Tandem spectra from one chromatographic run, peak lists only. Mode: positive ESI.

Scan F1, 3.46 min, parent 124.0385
MZ, Rel. Int.
80.051, 30
84.964, 9
124.040, 100

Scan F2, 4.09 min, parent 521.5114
MZ, Rel. Int.
84.082, 39
254.088, 16
294.074, 16
337.102, 20
415.009, 18
432.994, 18
463.664, 21
498.499, 27
498.991, 16
500.299, 16
507.496, 100
510.677, 17
511.993, 16
518.280, 18

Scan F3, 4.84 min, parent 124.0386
MZ, Rel. Int.
80.049, 9
84.962, 8
99.948, 8
113.965, 7
124.041, 100

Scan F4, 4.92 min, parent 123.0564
MZ, Rel. Int.
90.947, 2
106.933, 2
109.053, 2
111.039, 2
112.023, 2
123.057, 100

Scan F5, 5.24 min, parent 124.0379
MZ, Rel. Int.
80.052, 64
84.962, 12
121.036, 7
124.041, 100

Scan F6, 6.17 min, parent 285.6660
MZ, Rel. Int.
162.066, 16
183.086, 15
196.095, 23
215.121, 43
224.125, 100
226.130, 14
233.132, 66
242.139, 19
260.147, 39
263.157, 72
269.109, 15
272.157, 65
273.159, 15
274.157, 28

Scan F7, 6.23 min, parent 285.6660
MZ, Rel. Int.
119.086, 11
161.136, 25
183.087, 21
215.123, 20
224.126, 100
233.131, 84
242.136, 29
251.136, 19
254.148, 25
260.147, 30
263.153, 51
272.156, 58
274.161, 37
283.112, 13

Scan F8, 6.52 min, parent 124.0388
MZ, Rel. Int.
80.054, 29
124.038, 100

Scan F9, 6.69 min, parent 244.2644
MZ, Rel. Int.
85.102, 5
95.011, 7
97.068, 6
122.102, 4
157.979, 5
160.125, 9
181.133, 6
183.110, 3
186.828, 4
222.116, 10
222.957, 5
225.199, 9
227.099, 5
244.265, 100

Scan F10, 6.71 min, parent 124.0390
MZ, Rel. Int.
84.961, 29
124.041, 100

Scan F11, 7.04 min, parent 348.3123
MZ, Rel. Int.
86.062, 4
149.014, 3
182.997, 3
186.989, 3
219.993, 3
246.902, 3
256.265, 25
261.147, 3
296.985, 3
298.299, 3
301.290, 4
315.209, 4
320.991, 3
348.313, 100

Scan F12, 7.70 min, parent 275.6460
MZ, Rel. Int.
86.095, 35
125.001, 100
151.026, 34
158.039, 37
184.075, 84
208.932, 38
214.938, 40
217.110, 36
240.099, 68
256.005, 99
267.154, 44
271.972, 36
274.020, 47
274.132, 81

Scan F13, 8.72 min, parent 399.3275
MZ, Rel. Int.
85.028, 35
118.921, 25
161.141, 28
255.211, 29
263.122, 35
332.222, 22
337.211, 38
339.221, 55
341.242, 31
341.271, 42
349.159, 25
392.214, 22
397.231, 23
399.327, 100

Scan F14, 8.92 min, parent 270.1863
MZ, Rel. Int.
117.072, 3
144.084, 4
154.946, 4
158.935, 3
172.113, 11
184.115, 4
190.963, 7
195.123, 3
212.146, 16
214.162, 100
215.163, 13
216.163, 4
228.983, 11
270.189, 78

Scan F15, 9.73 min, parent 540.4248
MZ, Rel. Int.
169.089, 11
197.082, 8
270.280, 47
271.281, 9
335.194, 9
337.206, 9
339.219, 12
367.323, 13
396.356, 17
398.765, 11
400.274, 9
408.775, 8
478.329, 17
540.426, 100

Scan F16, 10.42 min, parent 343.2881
MZ, Rel. Int.
83.086, 5
116.107, 4
123.120, 5
125.096, 5
133.976, 4
184.076, 65
185.078, 7
187.174, 4
243.875, 4
256.265, 7
264.269, 41
265.270, 17
341.306, 100
343.286, 29

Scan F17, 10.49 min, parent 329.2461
MZ, Rel. Int.
85.106, 11
95.083, 11
119.084, 13
133.103, 12
143.087, 9
147.115, 10
151.151, 12
159.114, 9
175.152, 12
215.195, 8
287.167, 10
313.251, 12
327.276, 13
329.242, 100

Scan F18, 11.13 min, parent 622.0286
MZ, Rel. Int.
117.093, 7
244.929, 4
267.941, 4
284.258, 4
285.954, 4
339.286, 4
354.944, 4
393.972, 4
413.994, 5
540.001, 4
558.015, 6
619.356, 11
620.376, 5
622.029, 100

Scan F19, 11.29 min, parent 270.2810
MZ, Rel. Int.
95.084, 12
112.909, 11
132.071, 19
172.112, 6
189.932, 7
206.211, 7
229.947, 13
245.921, 12
252.272, 9
255.171, 9
270.281, 100

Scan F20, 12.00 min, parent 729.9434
MZ, Rel. Int.
184.075, 66
204.086, 10
264.270, 34
265.260, 11
272.257, 9
282.280, 53
300.290, 19
339.290, 26
536.508, 15
554.516, 69
555.521, 10
572.526, 100
685.438, 69
686.439, 33

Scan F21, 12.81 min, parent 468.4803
MZ, Rel. Int.
115.971, 4
123.042, 4
226.254, 9
241.224, 7
244.264, 43
245.271, 7
272.294, 38
326.201, 5
425.455, 5
453.818, 4
460.840, 5
466.378, 6
466.512, 17
468.474, 100

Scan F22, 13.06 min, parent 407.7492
MZ, Rel. Int.
86.098, 31
124.998, 18
143.002, 23
163.017, 20
174.993, 16
184.072, 27
203.017, 17
213.941, 19
217.042, 20
337.129, 15
337.168, 100
339.165, 22
341.162, 18
407.749, 84

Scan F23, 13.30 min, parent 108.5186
MZ, Rel. Int.
87.011, 12
95.012, 27
96.009, 22
97.010, 28
98.016, 100
99.944, 10
106.010, 24

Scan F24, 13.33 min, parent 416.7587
MZ, Rel. Int.
125.001, 29
313.207, 30
331.219, 93
337.208, 85
339.219, 100
355.214, 27
357.229, 49
367.195, 31
398.732, 24
398.766, 45
399.269, 37
399.774, 68
408.773, 37
414.752, 44

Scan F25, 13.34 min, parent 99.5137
MZ, Rel. Int.
79.001, 12
79.018, 8
86.996, 8
88.006, 11
88.027, 8
90.949, 4
92.945, 14
97.011, 100
98.009, 15

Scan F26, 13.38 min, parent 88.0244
MZ, Rel. Int.
79.074, 100
79.152, 67

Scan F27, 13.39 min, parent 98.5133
MZ, Rel. Int.
78.001, 8
79.018, 6
87.005, 70
88.003, 8
88.028, 5
89.007, 6
90.947, 5
91.949, 4
95.007, 6
96.010, 100
96.965, 5
97.012, 9

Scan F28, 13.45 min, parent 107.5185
MZ, Rel. Int.
86.007, 64
87.004, 27
90.060, 27
93.020, 100
94.883, 17
95.012, 58
96.010, 41
104.918, 14

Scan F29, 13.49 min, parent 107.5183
MZ, Rel. Int.
86.008, 100
87.003, 29
90.902, 10
93.022, 22
95.012, 72
96.015, 27
97.955, 23
98.016, 42

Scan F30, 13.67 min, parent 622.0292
MZ, Rel. Int.
232.925, 4
243.942, 3
267.947, 4
269.937, 6
287.947, 4
311.951, 4
331.951, 4
373.966, 3
441.868, 3
476.998, 3
506.842, 3
540.006, 12
611.314, 3
622.029, 100

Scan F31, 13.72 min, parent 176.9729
MZ, Rel. Int.
114.970, 17
128.950, 12
135.927, 11
135.947, 19
136.949, 11
138.996, 13
146.965, 21
149.014, 37
153.938, 12
155.981, 11
158.956, 19
167.020, 14
171.945, 12
176.974, 100

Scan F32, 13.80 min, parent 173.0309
MZ, Rel. Int.
107.952, 24
114.904, 13
122.019, 12
126.976, 12
130.967, 52
131.911, 12
131.931, 23
132.003, 18
148.977, 100
149.948, 13
149.996, 19
150.017, 81
151.011, 17
170.114, 12

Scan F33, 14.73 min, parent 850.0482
MZ, Rel. Int.
234.962, 5
451.952, 6
471.977, 4
472.973, 6
523.979, 4
543.961, 13
552.801, 4
655.967, 4
675.985, 13
806.698, 4
807.903, 8
808.001, 100
808.990, 15
850.049, 47

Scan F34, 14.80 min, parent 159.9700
MZ, Rel. Int.
97.970, 28
101.007, 14
113.967, 40
114.955, 10
114.979, 19
128.948, 16
131.975, 17
136.955, 10
141.958, 46
142.963, 9
146.064, 11
153.944, 12
153.960, 25
159.966, 100

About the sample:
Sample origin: Mus musculus
MS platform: Bruker impact HD (Q-TOF)
Preparation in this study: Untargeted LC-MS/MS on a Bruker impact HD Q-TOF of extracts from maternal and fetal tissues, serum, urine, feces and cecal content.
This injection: time: embryonic day 17.5; material: colon
Dataset: Maternal and fetal metabolites during MIA (mouse) Streptomycin/control E17.5
Tags: microbiome, fetomaternal, pregnancy, antibiotics
